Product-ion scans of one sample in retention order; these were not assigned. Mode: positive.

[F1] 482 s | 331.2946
97.104 [74]
117.073 [100]
132.075 [50]
193.962 [48]
202.862 [48]
234.825 [58]
311.014 [19]
313.252 [58]
313.282 [90]
314.293 [15]

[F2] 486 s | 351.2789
97.099 [9]
308.872 [8]
310.808 [8]
331.221 [6]
331.297 [23]
338.165 [5]
349.181 [100]
349.264 [7]
349.285 [9]
349.311 [7]

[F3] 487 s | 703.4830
107.083 [33]
117.092 [35]
133.086 [40]
239.237 [31]
311.295 [68]
312.299 [70]
313.300 [58]
395.328 [64]
419.230 [100]
665.634 [43]
670.064 [42]
700.533 [41]
701.464 [97]
701.932 [35]

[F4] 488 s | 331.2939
107.070 [97]
117.076 [95]
169.189 [80]
201.046 [22]
204.116 [18]
284.810 [76]
313.303 [92]
314.288 [75]
315.292 [47]
329.220 [100]

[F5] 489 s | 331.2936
113.024 [77]
113.074 [57]
117.070 [63]
149.059 [57]
162.907 [67]
233.114 [68]
247.042 [56]
284.839 [37]
284.865 [54]
289.867 [86]
289.974 [75]
311.874 [65]
313.192 [45]
313.291 [100]

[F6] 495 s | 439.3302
118.882 [13]
162.907 [66]
164.146 [13]
175.005 [36]
383.224 [44]
412.210 [34]
422.792 [69]
437.243 [100]
437.286 [37]
437.339 [36]

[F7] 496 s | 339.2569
179.099 [52]
265.243 [31]
295.099 [45]
306.968 [11]
316.145 [44]
317.093 [55]
336.899 [40]
337.104 [100]
337.123 [76]
337.307 [42]

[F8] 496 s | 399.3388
99.085 [21]
109.101 [14]
122.102 [14]
177.163 [17]
187.894 [19]
194.834 [12]
247.237 [19]
323.290 [100]
332.836 [20]
353.832 [17]
379.269 [22]
379.349 [20]
380.315 [17]
381.325 [15]

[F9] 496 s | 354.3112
131.087 [31]
141.097 [15]
145.096 [22]
148.085 [28]
216.933 [23]
218.943 [25]
240.914 [16]
285.741 [5]
308.916 [24]
313.279 [17]
331.304 [100]
335.887 [12]
341.913 [5]
350.315 [27]

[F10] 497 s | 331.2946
77.005 [22]
117.068 [8]
133.082 [17]
162.904 [18]
163.908 [24]
251.283 [15]
303.835 [17]
307.906 [18]
308.890 [20]
313.288 [34]
313.311 [26]
329.161 [14]
329.281 [13]
331.299 [100]

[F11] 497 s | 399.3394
80.948 [8]
97.067 [6]
117.087 [6]
209.157 [5]
231.086 [5]
247.247 [7]
285.136 [10]
323.293 [100]
324.288 [6]
334.941 [8]
363.318 [9]
365.204 [7]
377.261 [11]
399.340 [10]

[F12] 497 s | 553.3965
191.180 [53]
221.139 [41]
247.930 [51]
295.093 [59]
371.234 [47]
375.191 [37]
416.420 [49]
429.081 [37]
528.977 [56]
536.994 [74]
537.045 [54]
537.991 [100]
550.032 [65]
550.656 [37]

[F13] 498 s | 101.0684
101.070 [100]

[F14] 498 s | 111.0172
91.006 [53]
98.958 [52]
100.014 [100]
109.019 [53]

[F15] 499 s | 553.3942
153.163 [94]
226.951 [69]
255.224 [55]
283.225 [100]
305.147 [60]
347.882 [61]
384.833 [58]
395.236 [61]
413.869 [61]
479.239 [64]
522.117 [60]
533.444 [59]
542.491 [79]
550.823 [67]

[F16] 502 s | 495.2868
89.061 [52]
116.078 [54]
163.905 [44]
186.019 [46]
189.005 [51]
209.085 [38]
251.072 [47]
271.215 [37]
283.265 [37]
362.844 [51]
452.651 [48]
485.875 [51]
492.951 [46]
493.359 [100]

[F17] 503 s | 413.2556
190.017 [36]
209.126 [100]
336.297 [66]
380.346 [25]
394.371 [50]
411.310 [44]

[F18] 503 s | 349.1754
210.100 [5]
250.186 [5]
258.857 [5]
265.133 [8]
282.842 [5]
284.820 [5]
333.186 [3]
347.205 [6]
349.180 [100]

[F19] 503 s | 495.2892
139.044 [23]
174.029 [26]
269.038 [14]
283.038 [21]
307.900 [21]
327.073 [21]
346.789 [15]
363.194 [23]
430.851 [15]
455.275 [20]
459.363 [23]
465.786 [16]
477.388 [24]
493.358 [100]

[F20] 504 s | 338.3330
95.084 [34]
97.102 [34]
114.091 [30]
125.136 [33]
198.037 [27]
198.177 [26]
198.194 [28]
199.184 [25]
226.211 [30]
301.805 [24]
303.310 [69]
321.314 [100]
322.320 [45]
336.107 [36]

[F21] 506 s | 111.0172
88.501 [49]
93.044 [52]
99.515 [84]
108.519 [100]
108.625 [9]
109.515 [6]

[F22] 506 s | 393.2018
339.003 [67]
355.797 [23]
355.853 [34]
367.192 [100]
377.344 [72]

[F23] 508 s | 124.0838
83.056 [1]
124.086 [100]

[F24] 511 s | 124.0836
83.060 [1]
84.044 [2]
116.971 [1]
124.085 [100]

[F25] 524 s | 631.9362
114.062 [35]
133.089 [100]
134.087 [41]
255.242 [36]
327.265 [31]
384.732 [35]
444.974 [31]
493.347 [86]
546.362 [66]
546.884 [57]
547.379 [87]
590.932 [31]
629.475 [41]
631.939 [50]

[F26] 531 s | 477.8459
89.060 [64]
121.100 [88]
221.128 [73]
237.074 [47]
245.145 [47]
254.141 [100]
309.157 [58]
327.117 [48]
329.180 [88]
384.180 [69]
413.374 [58]
421.254 [71]
475.397 [59]
477.853 [60]

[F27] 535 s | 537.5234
281.293 [18]
282.277 [100]
283.283 [21]
299.303 [23]
300.308 [4]

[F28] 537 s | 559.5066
117.088 [88]
209.188 [35]
252.755 [36]
326.794 [39]
333.832 [36]
493.274 [37]
518.381 [33]
522.627 [37]
556.427 [33]
557.301 [48]
557.364 [34]
557.404 [100]
557.465 [62]
557.602 [56]

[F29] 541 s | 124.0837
123.068 [1]
123.090 [11]
123.960 [2]
124.086 [100]
124.128 [1]

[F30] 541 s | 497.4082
97.062 [100]
198.137 [70]
200.958 [86]
208.909 [51]
220.115 [76]
236.103 [57]
270.237 [79]
300.825 [84]
302.825 [80]
307.095 [95]
327.049 [62]
454.994 [63]
495.267 [65]
495.302 [57]

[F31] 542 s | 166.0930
98.094 [7]
118.960 [11]
121.076 [23]
124.087 [34]
125.081 [18]
125.108 [16]
166.096 [100]

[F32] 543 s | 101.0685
101.071 [100]
101.113 [11]
101.228 [3]

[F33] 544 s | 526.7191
110.105 [22]
188.904 [24]
190.900 [100]
191.897 [20]
192.898 [26]
209.912 [20]
210.996 [23]
310.838 [29]
389.007 [24]
421.797 [19]
469.030 [21]
483.350 [27]
508.391 [28]
509.260 [20]

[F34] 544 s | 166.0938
109.075 [16]
124.086 [25]
125.080 [16]
166.096 [100]

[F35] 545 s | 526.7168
90.976 [31]
170.922 [14]
188.031 [15]
190.901 [100]
208.914 [47]
243.849 [18]
361.177 [14]
361.998 [14]
426.411 [16]
481.976 [12]
507.384 [17]
511.341 [24]
524.257 [24]
524.600 [18]

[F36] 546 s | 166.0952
85.038 [11]
123.053 [13]
124.085 [22]
125.078 [13]
149.077 [14]
166.098 [100]

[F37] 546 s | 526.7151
80.948 [19]
190.901 [100]
191.893 [16]
202.173 [16]
208.919 [17]
243.954 [18]
245.095 [19]
268.823 [18]
275.203 [24]
283.221 [19]
291.121 [19]
330.209 [18]
342.306 [26]
524.342 [17]

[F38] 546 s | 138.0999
97.077 [46]
119.955 [51]
138.102 [100]

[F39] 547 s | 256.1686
90.978 [5]
107.966 [9]
129.982 [8]
132.985 [10]
133.087 [12]
167.097 [14]
213.239 [10]
238.906 [8]
239.148 [100]
240.155 [8]
241.155 [13]

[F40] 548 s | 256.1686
89.058 [8]
133.089 [9]
151.093 [6]
177.111 [8]
195.120 [11]
239.147 [100]
239.188 [10]
240.151 [7]

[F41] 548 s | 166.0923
83.060 [76]
84.047 [100]
84.943 [97]
109.075 [63]
119.068 [82]
125.061 [21]
126.096 [20]
139.125 [64]

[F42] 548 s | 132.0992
86.097 [33]
115.963 [12]
120.022 [28]
132.099 [100]

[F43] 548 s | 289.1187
222.968 [15]
242.843 [11]
281.900 [18]
289.121 [100]

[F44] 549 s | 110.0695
99.511 [100]
100.509 [18]
101.508 [7]
110.071 [71]

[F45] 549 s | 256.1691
133.084 [32]
134.083 [5]
163.137 [10]
191.140 [8]
239.148 [100]
240.150 [5]

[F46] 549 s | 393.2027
90.975 [90]
156.090 [83]
162.917 [100]
226.956 [83]
226.997 [53]
298.135 [71]
352.897 [71]
360.131 [71]
391.285 [82]

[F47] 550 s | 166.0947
124.088 [100]
125.034 [22]
125.080 [24]
146.939 [22]
148.096 [26]
149.091 [5]
150.058 [30]
151.052 [29]

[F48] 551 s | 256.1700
87.058 [11]
107.069 [10]
110.104 [16]
133.085 [9]
239.149 [100]
240.152 [15]
241.147 [11]
254.249 [9]

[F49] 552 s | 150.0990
115.964 [100]

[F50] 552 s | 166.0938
83.059 [28]
124.083 [100]
124.100 [28]
125.085 [34]

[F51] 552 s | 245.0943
107.966 [96]
124.090 [100]
126.879 [20]
151.983 [85]
185.082 [89]
217.147 [95]

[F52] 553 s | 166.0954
80.944 [6]
124.091 [7]
125.076 [9]
149.075 [2]
166.098 [100]

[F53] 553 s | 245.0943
177.014 [100]

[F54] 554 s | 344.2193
133.084 [11]
135.116 [10]
177.113 [11]
241.230 [10]
274.166 [6]
327.202 [100]
328.205 [9]

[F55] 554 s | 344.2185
89.061 [9]
107.965 [13]
133.084 [6]
176.019 [8]
204.061 [8]
227.214 [8]
239.207 [8]
240.236 [23]
327.199 [100]
327.242 [11]
328.196 [19]
328.737 [6]
339.168 [13]
341.911 [11]

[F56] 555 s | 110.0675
108.513 [21]
110.070 [100]

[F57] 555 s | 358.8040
159.056 [20]
178.894 [23]
190.015 [16]
190.909 [100]
191.899 [23]
209.909 [19]
215.093 [43]
217.067 [23]
233.155 [17]
259.029 [38]
343.175 [7]
356.290 [14]
357.157 [28]
357.225 [20]

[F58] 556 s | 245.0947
124.088 [16]
165.116 [18]
178.069 [11]
228.128 [17]
229.202 [3]
243.122 [11]
245.094 [100]

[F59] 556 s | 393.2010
226.953 [100]
251.030 [91]
332.951 [87]
391.217 [89]

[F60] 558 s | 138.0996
121.074 [13]
138.099 [100]

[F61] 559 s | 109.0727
101.476 [2]
109.075 [100]

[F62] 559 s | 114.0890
113.069 [16]
114.092 [100]
114.240 [5]
114.333 [12]

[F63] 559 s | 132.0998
86.097 [45]
105.951 [23]
111.018 [19]
114.954 [19]
132.102 [100]

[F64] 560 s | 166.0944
106.063 [74]
107.960 [54]
124.079 [9]
125.085 [100]
149.044 [60]
149.076 [59]

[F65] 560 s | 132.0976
86.094 [39]
98.007 [38]
116.969 [32]
132.100 [100]

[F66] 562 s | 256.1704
89.060 [7]
151.098 [10]
153.142 [5]
177.110 [5]
210.883 [6]
239.147 [100]
240.151 [12]
240.175 [6]

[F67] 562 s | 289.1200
260.901 [58]
287.114 [100]

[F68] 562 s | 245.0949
124.086 [100]
174.081 [62]

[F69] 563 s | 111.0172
83.083 [21]
90.508 [62]
99.510 [52]
100.506 [59]
108.517 [87]
109.514 [100]

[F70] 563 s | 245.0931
161.966 [58]
197.994 [82]
202.211 [47]
243.114 [100]

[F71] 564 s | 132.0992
86.094 [100]
87.098 [11]
100.952 [54]
120.024 [69]

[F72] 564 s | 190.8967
135.090 [15]
164.081 [15]
190.899 [100]

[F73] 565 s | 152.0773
110.071 [7]
118.967 [36]
124.085 [21]
125.082 [23]
152.080 [100]

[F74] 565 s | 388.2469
89.059 [37]
90.975 [52]
158.966 [40]
179.059 [7]
218.914 [16]
254.025 [24]
285.025 [30]
315.049 [25]
371.227 [100]

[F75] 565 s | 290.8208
80.949 [35]
148.085 [23]
185.212 [7]
204.987 [20]
217.085 [30]
234.146 [41]
289.128 [100]

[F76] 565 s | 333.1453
122.933 [65]
152.869 [17]
190.887 [79]
237.211 [48]
251.164 [66]
259.015 [39]
289.108 [68]
289.147 [55]
298.029 [50]
331.217 [100]

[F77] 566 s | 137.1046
136.019 [13]
136.086 [42]
137.042 [18]
137.107 [100]

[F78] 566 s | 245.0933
98.096 [100]
107.971 [47]
124.085 [87]
200.113 [72]
220.991 [33]

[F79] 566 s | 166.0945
124.123 [34]
125.079 [21]
148.086 [11]
166.095 [100]

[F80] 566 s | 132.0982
86.094 [100]
98.959 [29]
100.013 [98]
103.987 [31]
116.972 [33]
117.973 [61]
124.961 [85]
132.101 [72]

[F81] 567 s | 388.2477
177.110 [77]
190.898 [41]
204.891 [83]
218.915 [100]
238.983 [52]
261.125 [50]
266.122 [18]
301.906 [77]
323.209 [55]
323.982 [18]
342.795 [49]
371.304 [17]
372.228 [61]
388.252 [50]

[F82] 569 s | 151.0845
114.953 [33]
135.066 [16]
151.086 [100]

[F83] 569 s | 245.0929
110.946 [2]
162.086 [10]
178.019 [9]
205.079 [12]
245.095 [100]

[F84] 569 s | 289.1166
153.060 [9]
162.059 [13]
167.005 [9]
222.967 [7]
236.886 [10]
271.147 [11]
287.139 [11]
289.121 [100]

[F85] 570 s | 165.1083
124.087 [100]
148.089 [56]
149.081 [63]
165.108 [66]

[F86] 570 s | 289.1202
80.949 [51]
202.083 [100]
223.038 [74]
232.098 [81]
243.996 [40]

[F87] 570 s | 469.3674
80.917 [20]
104.972 [81]
146.029 [20]
175.035 [58]
301.900 [100]
332.812 [79]
338.663 [18]
452.025 [99]

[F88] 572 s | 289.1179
175.102 [100]
241.088 [83]
263.889 [36]
273.898 [76]

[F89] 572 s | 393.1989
135.003 [100]
158.969 [78]
226.941 [81]
269.209 [94]
327.050 [80]
390.259 [69]
391.261 [64]
391.340 [52]

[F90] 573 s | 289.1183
162.012 [68]
172.047 [54]
249.060 [82]
272.970 [50]
283.898 [79]
287.123 [100]
287.257 [78]

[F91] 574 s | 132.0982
99.510 [100]
124.966 [11]
132.102 [47]

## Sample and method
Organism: Homo sapiens
Acquired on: maXis
Preparation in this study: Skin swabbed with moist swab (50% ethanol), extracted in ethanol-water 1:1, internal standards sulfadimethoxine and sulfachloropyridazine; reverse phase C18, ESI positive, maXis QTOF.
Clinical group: healthy
Extract: ethanol-water 1:1
Method: C18 reverse phase, ESI positive, maXis
Material: facial skin swab
Project: Shiseido skin samples
Accession: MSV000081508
